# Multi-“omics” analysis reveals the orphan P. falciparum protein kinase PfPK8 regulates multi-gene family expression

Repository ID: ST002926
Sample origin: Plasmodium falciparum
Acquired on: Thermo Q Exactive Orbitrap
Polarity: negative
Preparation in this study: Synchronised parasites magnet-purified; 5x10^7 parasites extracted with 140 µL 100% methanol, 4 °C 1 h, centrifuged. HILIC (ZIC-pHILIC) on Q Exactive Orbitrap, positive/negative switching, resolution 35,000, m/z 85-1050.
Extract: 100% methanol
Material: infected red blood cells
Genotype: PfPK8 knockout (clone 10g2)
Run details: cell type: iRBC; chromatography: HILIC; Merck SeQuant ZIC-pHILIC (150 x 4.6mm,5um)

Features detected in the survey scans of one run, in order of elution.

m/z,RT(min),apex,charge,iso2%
530.232,4.91,7.0e4,-,-
147.030,4.91,5.7e4,-,-
201.124,4.92,2.1e5,-,-
686.476,4.92,5.8e4,-,-
636.493,4.92,5.8e4,-,-
1009.748,4.94,9.8e4,-,-
983.732,4.94,9.3e4,-,-
173.046,4.94,8.9e4,-,-
803.563,4.94,8.0e4,-,-
119.050,4.94,6.2e4,-,-
354.052,4.94,6.0e4,-,-
611.489,4.94,5.2e4,-,-
231.135,4.95,9.4e4,-,-
671.467,4.95,6.5e4,-,-
158.082,4.95,6.4e4,-,-
851.616,4.95,6.2e4,-,-
797.534,4.95,6.2e4,-,-
94.067,4.95,5.5e4,-,-
295.141,4.95,5.2e4,-,-
164.072,4.97,6.3e4,-,-
883.536,4.97,5.8e4,-,-
112.977,4.99,1.8e5,-,-
101.024,4.99,5.7e4,-,-
662.510,5.00,5.5e4,-,-
412.220,5.02,2.2e5,1,-
727.516,5.02,5.8e4,-,-
205.606,5.03,1.4e5,-,-
103.040,5.03,6.6e4,-,-
841.545,5.03,5.8e4,-,-
697.481,5.03,5.5e4,-,-
301.217,5.03,5.3e4,-,-
308.125,5.05,3.7e5,1,-
778.569,5.05,1.5e5,-,-
288.156,5.06,5.9e4,-,-
135.945,5.06,5.4e4,-,-
758.571,5.08,6.6e4,-,-
1012.768,5.10,9.7e4,-,-
781.544,5.10,6.0e4,-,-
164.035,5.11,2.4e5,-,-
87.045,5.11,1.2e5,-,-
100.985,5.11,1.1e5,-,-
828.575,5.11,5.3e4,-,-
112.972,5.11,5.2e4,-,-
258.145,5.13,5.1e4,-,-
144.067,5.14,1.8e5,-,-
131.035,5.14,1.0e5,-,-
99.009,5.14,7.9e4,-,-
834.514,5.16,1.1e5,-,-
250.145,5.16,5.7e4,-,-
87.618,5.16,5.3e4,-,-
267.146,5.17,1.5e5,-,-
453.211,5.17,5.5e4,-,-
144.975,5.19,6.2e4,-,-
112.977,5.22,2.2e5,-,-
357.089,5.22,7.6e4,-,-
112.993,5.24,1.7e5,-,-
243.135,5.24,9.8e4,-,-
566.552,5.24,6.9e4,-,-
421.221,5.24,5.5e4,-,-
417.199,5.25,2.2e5,-,-
103.015,5.25,5.3e4,-,-
87.618,5.25,5.1e4,-,-
208.096,5.27,9.6e4,-,-
832.577,5.27,7.5e4,-,-
90.953,5.27,5.5e4,-,-
94.068,5.27,5.3e4,-,-
255.255,5.28,1.2e5,-,-
283.290,5.28,1.0e5,-,-
94.292,5.28,6.8e4,-,-
418.203,5.33,5.2e4,-,-
834.525,5.34,1.0e5,-,-
341.183,5.36,2.2e5,-,-
254.249,5.36,6.4e4,-,-
241.056,5.39,1.1e5,-,-
315.076,5.39,7.3e4,-,-
167.038,5.39,6.4e4,-,-
283.307,5.41,7.0e4,-,-
112.994,5.42,2.1e5,-,-
255.261,5.42,1.3e5,-,-
255.197,5.42,8.8e4,-,-
832.603,5.42,8.4e4,-,-
283.223,5.42,7.4e4,-,-
281.263,5.42,5.3e4,-,-
342.187,5.44,5.7e4,-,-
255.243,5.45,1.2e5,-,-
447.084,5.45,5.5e4,-,-
116.960,5.47,6.7e4,-,-
193.123,5.48,5.1e4,-,-
166.040,5.50,1.0e5,-,-
282.280,5.50,6.4e4,-,-
1039.792,5.50,6.1e4,-,-
87.618,5.50,5.5e4,-,-
255.269,5.55,7.9e4,-,-
413.198,5.55,5.9e4,-,-
138.056,5.56,1.6e5,-,-
446.085,5.56,7.9e4,-,-
874.676,5.56,7.2e4,-,-
112.999,5.56,6.4e4,-,-
431.033,5.56,6.2e4,-,-
253.075,5.56,5.9e4,-,-
101.024,5.56,5.6e4,-,-
213.078,5.56,5.2e4,-,-
187.109,5.59,1.5e5,-,-
636.492,5.59,5.6e4,-,-
217.119,5.61,2.5e5,-,-
373.172,5.61,6.7e4,-,-
114.990,5.61,5.4e4,-,-
311.236,5.64,5.4e4,-,-
700.500,5.70,8.7e4,-,-
87.618,5.70,6.3e4,-,-
112.993,5.72,2.0e5,-,-
213.124,5.72,9.8e4,-,-
112.997,5.73,1.1e5,-,-
258.135,5.75,9.0e4,-,-
87.618,5.78,7.9e4,-,-
105.038,5.78,5.7e4,-,-
164.900,5.78,5.2e4,-,-
341.147,5.80,7.8e4,-,-
778.575,5.84,9.2e4,-,-
700.504,5.86,6.1e4,-,-
112.979,5.87,1.3e5,-,-
87.618,5.90,8.5e4,-,-
237.080,5.90,7.0e4,-,-
190.583,5.92,8.9e4,-,-
726.507,5.92,7.2e4,-,-
162.903,5.98,8.1e4,-,-
613.389,5.98,6.1e4,-,-
383.176,6.00,1.2e5,-,-
983.731,6.01,6.7e4,-,-
437.168,6.01,6.5e4,-,-
700.497,6.03,6.8e4,-,-
255.255,6.09,7.2e4,-,-
112.977,6.11,2.0e5,-,-
114.990,6.11,5.2e4,-,-
832.601,6.11,5.2e4,-,-
138.056,6.14,6.4e4,-,-
112.998,6.14,5.4e4,-,-
136.040,6.17,9.0e4,-,-
117.056,6.17,8.6e4,-,-
729.524,6.20,5.6e4,-,-
758.572,6.31,6.5e4,1,-
832.600,6.33,5.4e4,-,-
236.105,6.33,5.1e4,-,-
834.527,6.34,1.9e5,-,-
769.559,6.34,1.1e5,-,-
332.147,6.36,8.9e4,-,-
125.900,6.39,1.2e5,-,-
112.978,6.41,2.1e5,-,-
986.752,6.41,6.6e4,-,-
728.525,6.42,6.7e4,-,-
98.967,6.42,6.0e4,-,-
884.539,6.47,7.3e4,-,-
438.236,6.47,6.4e4,-,-
779.574,6.47,5.5e4,-,-
312.266,6.52,6.7e4,-,-
112.993,6.53,2.2e5,-,-
1013.776,6.53,8.1e4,-,-
269.212,6.53,6.6e4,-,-
131.091,6.56,9.4e4,-,-
87.730,6.58,5.8e4,-,-
716.391,6.58,5.1e4,-,-
728.515,6.59,7.9e4,-,-
87.730,6.64,5.5e4,-,-
112.998,6.67,6.3e4,-,-
130.051,6.67,6.0e4,-,-
166.040,6.69,5.5e4,-,-
883.535,6.72,1.4e5,-,-
808.511,6.75,2.1e5,-,-
112.979,6.77,1.2e5,-,-
850.551,6.78,6.8e4,-,-
87.394,6.78,5.8e4,-,-
716.657,6.78,5.6e4,-,-
95.730,6.80,5.8e4,-,-
838.555,6.83,2.0e5,-,-
759.502,6.83,6.6e4,-,-
834.525,6.85,3.5e5,-,-
849.547,6.85,1.6e5,-,-
888.568,6.85,1.0e5,-,-
87.394,6.85,6.8e4,-,-
119.050,6.85,6.2e4,-,-
857.519,6.85,5.9e4,-,-
752.557,6.85,5.1e4,-,-
885.550,6.86,2.8e5,1,-
833.518,6.86,1.9e5,-,-
392.255,6.86,5.6e4,-,-
193.123,6.86,5.3e4,-,-
859.534,6.88,3.7e5,-,-
782.497,6.88,1.2e5,-,-
912.569,6.88,1.0e5,-,-
770.567,6.88,5.1e4,-,-
758.498,6.89,1.4e5,-,-
816.541,6.89,5.7e4,-,-
112.977,6.91,2.1e5,-,-
887.563,6.92,1.8e5,-,-
406.270,6.92,7.6e4,-,-
90.061,6.92,5.1e4,-,-
418.270,6.94,6.0e4,-,-
858.523,6.94,5.4e4,-,-
116.960,6.94,5.4e4,-,-
911.565,6.96,1.7e5,-,-
